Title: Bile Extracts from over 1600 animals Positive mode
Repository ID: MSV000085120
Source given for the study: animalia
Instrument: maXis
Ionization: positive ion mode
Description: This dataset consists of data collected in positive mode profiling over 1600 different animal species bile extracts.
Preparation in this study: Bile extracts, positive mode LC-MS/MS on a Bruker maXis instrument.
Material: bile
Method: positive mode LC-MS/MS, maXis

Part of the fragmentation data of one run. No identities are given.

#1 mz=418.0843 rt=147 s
{195.033,100 192.031,37 224.059,35 126.011,34 193.043,19 210.043,19 144.020,11 193.025,11 125.001,9 99.004,8 155.037,8 196.023,7 156.016,7 182.029,7 197.024,7 374.061,7 183.026,6 100.019,6 140.990,6 223.996,6 224.998,6 141.017,6}

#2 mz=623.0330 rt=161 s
{540.005,100 623.032,92 477.988,40 558.017,35 475.994,26 393.970,22 455.987,19 415.974,18 413.976,13 541.013,12 331.949,11 351.958,11 457.984,8 287.951,7 289.939,6 395.964,5 353.955,5 478.977,5 311.950,5 352.946,5 373.968,5 557.937,5}

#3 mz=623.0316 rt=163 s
{540.005,100 623.032,95 477.988,40 558.014,38 475.993,29 455.988,24 393.972,21 415.972,18 413.976,18 331.954,17 541.008,13 289.945,10 351.961,9 457.981,9 559.023,7 333.952,7 395.967,7 287.949,6 353.954,5 373.960,5 329.958,5 311.953,5}

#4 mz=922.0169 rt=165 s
{922.010,100 301.065,16 677.943,6 300.084,5 302.077,4 612.104,4 311.110,4 164.039,4 385.958,4 329.049,4}

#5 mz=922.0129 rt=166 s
{922.017,100 301.076,9 711.011,4 181.080,4 677.969,3 508.165,3 552.902,3 744.204,3}

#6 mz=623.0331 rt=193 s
{540.005,100 623.030,90 477.990,41 558.017,35 475.994,25 393.970,24 413.977,18 455.986,17 415.974,17 541.009,15 331.956,15 351.962,12 289.941,8 457.984,8 353.953,7 373.962,7 395.971,6 329.958,6 478.989,6 125.993,5 291.934,5 559.017,5}

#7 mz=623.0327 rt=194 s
{540.004,100 623.032,95 477.987,43 558.020,37 475.994,28 455.987,23 393.968,23 331.954,14 413.977,14 415.969,13 541.007,12 351.961,9 289.944,7 290.923,7 353.955,7 478.983,6 557.950,6 373.967,6 287.947,6 416.954,5 125.994,5 329.960,5}

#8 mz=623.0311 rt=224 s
{623.033,100 540.004,95 477.986,38 558.015,33 393.970,26 455.984,24 475.994,21 413.974,17 415.972,15 331.951,12 541.011,11 351.958,11 289.943,9 457.983,6 291.936,5 352.940,4 373.963,4 478.996,4 329.961,4 333.945,4 287.941,4 267.939,4}

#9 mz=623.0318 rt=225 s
{540.007,100 623.032,88 477.986,41 558.018,39 393.968,28 475.992,28 455.987,25 413.977,15 415.975,14 331.954,13 541.012,10 289.943,10 457.982,10 351.955,9 287.943,7 373.966,6 269.936,6 311.946,5 333.939,5 478.979,5 395.968,5 125.993,5}

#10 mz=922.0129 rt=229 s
{922.015,100 533.257,7 376.116,7 217.090,5 216.087,5 301.121,4 593.274,4 599.099,4 789.961,4 104.106,4 209.085,4 789.998,4}

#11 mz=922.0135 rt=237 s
{922.020,100 593.276,6 841.402,5 746.362,5 510.957,4 483.194,4 698.836,4 207.131,4 560.250,4 618.559,4 643.150,4 561.262,4}

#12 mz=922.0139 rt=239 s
{922.017,100 180.073,7 132.984,5 235.085,5 775.227,5 593.259,5 471.241,5 564.158,5}

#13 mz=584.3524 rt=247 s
{184.074,100 491.332,13 569.249,12 104.108,12 529.213,6 473.316,5 557.997,4 186.077,4 185.084,4 551.232,4 455.310,3 105.111,3 471.268,3 124.997,3 313.161,3 557.251,3}

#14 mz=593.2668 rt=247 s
{593.271,100 142.938,14 184.079,7 591.238,4 337.111,3 473.324,3 492.332,2 491.338,2 338.098,2 137.100,2 137.140,2 552.234,2 369.137,2 547.210,2 297.263,2 210.011,2 587.201,2 543.233,2 554.256,2 419.262,2 280.257,2 227.110,2}

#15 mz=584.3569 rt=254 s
{184.072,100 104.106,26 584.362,7 185.068,7 534.304,7 566.340,6 143.070,6 467.269,5 558.002,5 466.261,5 516.299,5 184.016,4 471.235,4 193.122,4 161.043,4 210.114,4 213.126,4 381.319,4 552.289,4 125.001,4 475.280,4 186.073,3}

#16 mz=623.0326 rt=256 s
{540.005,100 623.033,96 477.989,38 558.016,33 393.971,24 475.995,23 455.988,21 415.972,15 541.009,13 331.953,12 413.976,12 351.961,10 289.943,7 457.982,6 478.988,5 287.947,5 559.018,4 353.955,4 291.939,4 333.950,4 395.967,4}

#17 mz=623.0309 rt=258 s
{623.032,100 540.005,97 477.988,35 558.018,31 475.993,22 393.970,20 455.987,20 415.975,14 413.977,13 541.006,10 331.953,10 351.958,7 289.944,6 457.982,6 478.985,5 353.956,5 395.967,4 287.948,4 290.928,4 333.951,4 269.940,4}

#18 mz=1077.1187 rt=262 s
{497.292,100 555.297,38 417.337,34 498.296,30 533.314,22 399.323,15 479.280,13 556.301,13 537.280,10 418.339,10 499.295,8 515.305,8 381.316,8 1007.645,7 439.318,7 534.318,7 538.293,7 475.338,6 457.328,5 557.296,5 480.289,4 516.308,4}

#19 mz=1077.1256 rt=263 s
{497.290,100 555.295,49 417.336,38 498.295,26 533.315,20 556.298,17 399.324,16 479.284,15 515.302,15 418.339,12 537.282,12 381.313,9 457.329,9 499.295,8 439.321,8 475.338,8 1007.642,7 534.311,6 1008.655,6 480.282,5 400.328,4 435.347,4}

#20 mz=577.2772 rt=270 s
{577.279,100 142.939,20 184.073,3 461.293,3 381.303,2 147.105,2 159.121,2 457.313,2 382.314,2 104.110,2 497.345,2 515.229,2 160.938,2 123.081,2 310.250,2 153.051,2 363.309,2 227.176,2 574.250,2 216.174,2 268.217,2 364.305,2}

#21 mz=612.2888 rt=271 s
{571.262,100 589.272,75 607.286,41 553.252,29 572.269,26 590.274,20 608.293,18 573.261,10 591.272,10 535.252,9 184.072,9 554.261,7 572.177,7 607.197,6 104.111,6 473.277,6 553.168,5 609.262,5 574.265,5 591.241,5 161.139,4 399.318,4}

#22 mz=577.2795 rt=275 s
{577.276,100 575.260,88 142.937,60 561.287,5 269.197,4 401.269,4 267.183,4 253.211,4 184.072,4 457.329,3 379.315,3 349.177,3 109.102,3 223.110,3 307.186,3 453.222,3 236.124,3}

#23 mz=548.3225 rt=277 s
{397.305,100 379.301,57 381.311,55 399.328,55 415.316,50 184.073,38 369.313,31 380.297,25 461.265,23 417.331,22 416.317,22 398.309,20 477.276,20 269.197,20 361.299,18 211.143,16 107.087,16 363.304,15 159.122,15 301.143,15 241.192,14 163.150,14}

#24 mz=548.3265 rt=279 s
{381.310,100 399.320,97 184.074,38 397.301,33 363.305,31 461.272,28 417.331,26 253.199,26 382.316,25 415.321,25 400.323,24 173.130,22 271.209,22 285.183,20 217.162,18 379.286,17 255.210,17 201.165,14 185.132,13 480.274,13 135.116,12 281.136,12}

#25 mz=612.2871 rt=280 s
{589.273,100 607.286,82 571.258,72 553.244,21 572.245,21 590.275,20 608.283,18 571.176,13 609.284,12 591.283,11 590.209,10 569.253,10 587.253,9 184.074,8 605.261,7 574.266,6 607.167,6 573.242,6 473.278,6 588.260,6 399.332,5 610.240,5}

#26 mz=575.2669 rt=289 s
{575.264,100 142.940,69 538.251,8 144.937,6 160.946,5 459.277,5 337.181,4 155.075,4 291.126,4 263.163,4 573.351,4 474.286,4 301.196,4 541.271,4 213.156,4 265.197,4 263.129,4 107.065,3 517.207,3 455.311,3 108.077,3 137.087,3}

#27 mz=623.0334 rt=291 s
{540.007,100 623.033,85 477.990,43 558.016,36 393.968,28 475.992,25 455.986,21 413.981,19 331.957,14 415.969,13 541.006,10 351.963,9 289.943,9 353.955,8 457.989,8 287.945,7 329.955,7 269.937,7 395.965,6 416.958,6 333.947,6 291.931,5}

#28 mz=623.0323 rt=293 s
{540.004,100 623.033,98 558.015,37 477.990,37 475.995,24 393.966,20 455.985,17 413.972,15 415.969,14 541.004,13 331.955,13 457.987,10 351.958,7 289.944,7 290.935,6 478.989,6 309.953,5 353.956,5 333.948,5 291.928,5 329.959,5 292.923,4}

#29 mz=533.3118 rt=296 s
{184.073,100 104.109,13 381.313,10 518.322,9 159.117,6 399.324,5 147.117,4 125.000,4 400.326,4 161.133,3 187.147,3}

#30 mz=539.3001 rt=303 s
{184.074,100 441.332,92 442.334,23 423.320,23 104.109,12 459.344,12 317.132,11 424.324,7 405.313,6 337.257,6 258.109,5 441.214,5 443.334,5 537.259,5 185.080,4 520.330,4 211.153,4 367.176,4 460.346,4 383.203,3 406.303,3 107.081,3}

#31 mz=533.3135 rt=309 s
{184.071,100 381.314,69 399.312,38 159.119,33 104.107,23 417.340,18 382.313,18 149.125,16 461.265,15 109.100,14 363.305,14 121.104,14 479.276,13 161.131,13 213.166,12 400.335,12 123.115,11 145.103,11 259.131,10 147.119,10 215.178,10 255.202,10}

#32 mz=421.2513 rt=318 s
{421.253,100 419.238,19 202.114,11 121.103,10 359.213,10 337.163,9 402.286,9 221.119,8 146.963,8 184.073,7 147.118,7 149.021,7 249.113,7 223.121,7 277.080,7 393.208,7 160.074,7 272.895,6 125.062,6 143.080,6 153.087,6 319.130,6}

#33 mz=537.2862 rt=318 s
{457.326,100 441.335,80 439.320,77 184.073,72 421.308,72 459.338,63 422.303,28 423.322,27 403.302,26 440.320,26 405.312,25 458.329,21 402.334,18 460.355,18 401.339,18 502.327,15 502.361,13 106.051,12 215.180,12 421.231,12 382.317,11 442.337,11}

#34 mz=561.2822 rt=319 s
{561.282,100 142.938,35 184.073,5 144.936,3 559.262,2 423.317,2 104.113,2 441.315,1}

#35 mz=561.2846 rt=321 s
{561.280,100 142.938,34 184.078,3 160.954,2 144.930,1 107.082,1 121.102,1 559.263,1}

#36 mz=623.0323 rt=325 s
{540.006,100 623.033,87 477.991,51 558.015,39 475.997,26 455.987,24 393.971,22 415.970,16 413.979,13 541.009,13 331.960,12 351.958,10 457.986,8 289.942,8 539.925,7 125.991,6 329.959,6 291.945,6 391.973,5 245.938,5 353.956,5 349.958,5}

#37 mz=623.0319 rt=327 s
{540.003,100 623.034,87 477.987,44 558.014,32 475.993,29 393.970,23 455.987,19 413.973,15 541.015,15 331.950,14 415.968,11 351.959,9 457.979,9 289.946,7 559.019,7 269.937,6 290.932,6 287.954,6 353.947,5 373.970,5 311.948,5 478.995,5}

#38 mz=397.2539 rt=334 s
{397.251,100 379.238,33 209.112,16 347.220,14 395.229,10 395.274,10 347.192,9 184.073,8 380.238,5 121.101,5 159.114,4 348.218,4 108.052,4 364.295,4 293.160,3 111.036,3 139.080,3 381.236,3 248.132,3 271.197,3 197.120,3 269.132,3}

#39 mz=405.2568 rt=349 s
{405.260,100 119.085,13 230.895,10 305.170,9 184.076,9 187.145,8 403.210,7 403.245,7 147.043,7 306.178,6 147.117,6 303.188,5 207.180,5 171.118,4}

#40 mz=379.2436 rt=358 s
{379.241,100 279.159,18 209.107,8 377.227,8 278.150,5 280.167,4 247.120,4 263.125,3 193.115,3 151.079,3 279.111,3 181.079,3 253.167,2 171.083,2 277.170,2 305.251,2 264.132,2 278.115,2 121.063,2 337.198,2 150.102,2 195.154,2}

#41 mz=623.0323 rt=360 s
{540.006,100 623.033,95 477.988,41 558.017,30 455.989,28 393.968,24 415.969,19 475.990,19 413.974,14 331.951,13 541.009,13 351.957,10 289.939,8 291.937,8 353.958,8 457.986,6 478.988,5 125.989,5 349.952,5 373.961,5 416.946,4 290.931,4}

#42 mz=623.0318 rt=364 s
{540.004,100 623.033,91 477.992,41 558.014,30 475.993,24 455.988,21 393.964,19 413.977,19 415.976,17 331.952,14 541.001,10 351.960,9 291.940,7 289.944,7 184.070,6 457.979,6 559.022,6 373.967,6 329.964,6 395.962,6 269.939,5 352.953,5}

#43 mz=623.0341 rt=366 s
{540.008,100 623.033,100 558.015,45 477.992,35 393.970,22 475.991,21 413.974,17 331.954,16 455.985,16 415.978,16 541.011,14 289.943,11 184.072,11 457.984,8 351.963,8 329.962,6 287.951,6 290.930,6 291.939,5 353.957,5 416.964,5 395.943,5}

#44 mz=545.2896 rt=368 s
{545.286,100 142.939,93 485.263,44 184.071,33 146.982,17 486.259,15 339.290,13 104.105,13 485.205,11 135.114,7 459.239,6 164.996,5 160.952,4 161.132,4 144.933,4 195.008,4 441.255,3 149.114,3 159.120,3 105.107,3}

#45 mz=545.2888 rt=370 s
{184.074,100 545.292,53 485.267,27 142.939,22 104.110,20 258.105,7 486.267,6 487.274,5 146.982,5 530.353,5 339.282,5 177.000,4}

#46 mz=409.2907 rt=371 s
{409.291,100 184.072,25 407.280,20 147.077,9 237.125,7 253.092,7 255.085,7 209.117,7 177.133,7 337.207,7 393.243,6 377.242,6 157.104,6 114.133,6 391.250,5 407.191,5 153.051,5 388.202,5 133.098,5 151.046,5 185.131,5 319.238,5}

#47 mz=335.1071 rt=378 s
{149.024,100 299.122,34 150.023,16 245.081,10 303.197,9 173.106,9 168.090,8 277.138,7 275.201,6 147.081,6 137.100,5 193.094,5 129.074,5 167.033,5 120.088,5 161.137,5 185.098,5 133.101,4}

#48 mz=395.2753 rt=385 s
{395.272,100 393.257,13 149.011,6 393.204,6 239.136,4 337.206,4 305.114,4 149.109,4 227.044,4 265.178,4 147.120,4 210.075,4 229.029,4 215.136,4 133.112,4 301.117,4}

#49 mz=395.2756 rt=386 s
{395.273,100 393.247,15 237.112,8 143.089,7 163.014,6 216.980,6 193.124,6 131.094,5 379.258,5 229.024,5 337.225,5 301.062,4 189.164,4 258.008,4 175.147,4 169.061,4 277.223,4}

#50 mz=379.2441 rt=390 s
{377.230,100 379.247,61 376.260,16 178.087,7 95.076,7 160.120,7 161.142,7 123.122,7 95.090,6 366.253,6 163.146,6 244.051,6 289.175,5 135.008,5}

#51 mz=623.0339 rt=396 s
{623.033,100 540.006,89 477.986,36 558.016,33 393.969,25 475.992,24 455.984,24 415.971,13 413.971,13 331.956,12 539.914,9 329.959,8 289.940,8 184.071,7 373.965,7 541.014,7 540.981,7 351.959,7 349.965,7 333.951,6 290.921,6 287.952,6}

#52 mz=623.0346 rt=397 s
{540.007,100 623.032,98 477.990,42 558.012,33 393.977,24 455.987,24 475.995,23 413.974,23 331.950,17 541.016,13 415.973,10 289.944,10 351.958,9 478.980,9 457.969,8 184.075,8 353.950,8 347.219,7 290.927,7 373.966,7 291.930,6 269.930,6}

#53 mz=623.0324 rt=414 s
{540.005,100 623.029,95 477.990,32 558.013,26 475.996,22 393.976,17 415.975,15 413.971,15 455.982,12 331.957,12 541.001,11 351.961,10 457.987,10 311.949,9 478.969,8 559.004,7 289.945,7 353.951,6 290.924,6 539.885,5 520.007,5 274.938,5}

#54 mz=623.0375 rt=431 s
{540.009,100 623.034,97 477.989,47 475.990,27 558.015,26 415.977,23 393.971,22 455.988,18 413.975,13 541.007,11 559.024,9 331.959,8 351.960,8 184.072,8 289.947,8 291.943,7 477.935,7 292.922,7 478.981,7 354.947,6 457.968,5 539.891,5}

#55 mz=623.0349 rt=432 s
{623.032,100 540.009,93 477.986,40 558.015,31 475.994,23 393.969,17 415.964,17 455.990,17 541.009,16 413.976,12 331.957,12 204.975,6 289.948,6 184.070,6 291.934,6 455.945,6 245.935,6 351.954,5 309.957,5 353.956,5 559.006,5 371.968,5}

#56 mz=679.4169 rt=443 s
{679.416,100 184.071,34 210.117,4 113.010,4 185.076,3 270.981,3 154.998,3 209.063,3 333.240,3 281.091,3 164.037,3 310.221,3 409.204,3 444.269,3 573.497,3}

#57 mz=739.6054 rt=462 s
{381.296,100 184.074,38 382.297,22 383.301,4 601.503,3}

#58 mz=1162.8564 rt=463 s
{804.548,100 805.558,58 745.482,28 184.073,25 746.480,18 806.558,16 621.488,13 146.982,10 622.479,8 808.589,7 754.527,7 782.578,5 804.383,5 755.529,4 747.472,3 809.589,3 599.512,3}

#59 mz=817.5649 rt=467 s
{184.073,100 804.549,15 146.983,10 185.076,9 805.554,8 621.481,7 745.474,7 771.482,6 647.500,6 808.596,3 746.491,3 648.497,3 806.575,3}

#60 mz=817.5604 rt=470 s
{184.073,100 804.548,15 771.488,9 146.983,8 647.497,7 805.552,6 745.483,6 621.481,6 185.075,5 808.586,5 772.492,3 746.473,3}
